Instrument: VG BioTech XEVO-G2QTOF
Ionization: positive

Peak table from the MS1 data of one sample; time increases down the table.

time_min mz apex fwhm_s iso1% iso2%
2.10 540.120 1.5e2 2 - -
2.10 181.045 1.5e2 2 - -
2.10 182.985 3.0e2 15 - -
2.10 112.020 1.6e2 3 - -
2.11 169.977 3.4e2 8 - -
2.11 539.144 2.4e2 3 - -
2.11 539.127 3.1e2 5 - -
2.12 147.931 1.3e2 1 - -
2.12 153.126 1.5e2 4 - -
2.13 202.953 3.9e2 4 - -
2.13 199.987 1.6e2 3 - -
2.16 141.957 4.1e2 4 - -
2.16 88.114 2.2e2 3 - -
2.16 98.982 1.6e2 3 - -
2.16 144.100 1.4e2 1 - -
2.17 127.070 1.8e2 4 - -
2.17 184.988 1.2e2 7 - -
2.17 147.932 1.2e2 1 - -
2.17 130.007 3.5e2 5 - -
2.17 190.108 2.0e2 1 - -
2.18 102.012 1.4e2 5 - -
2.18 159.962 1.3e2 4 - -
2.18 153.140 1.2e2 2 - -
2.19 202.946 2.2e2 2 - -
2.19 139.038 1.6e2 2 - -
2.19 193.072 3.7e2 2 - -
2.19 355.097 3.4e2 3 - -
2.19 157.050 1.9e2 3 - -
2.19 147.929 1.2e2 1 - -
2.20 171.992 2.2e2 3 - -
2.20 199.983 1.5e2 2 - -
2.20 129.053 1.2e2 3 - -
2.21 130.051 1.8e2 2 - -
2.21 98.983 1.6e2 1 - -
2.21 182.980 1.3e2 2 - -
2.21 443.164 1.2e2 2 - -
2.21 106.066 3.0e2 2 - -
2.21 467.046 1.2e2 1 - -
2.22 234.114 1.8e2 1 - -
2.22 250.090 1.2e2 3 - -
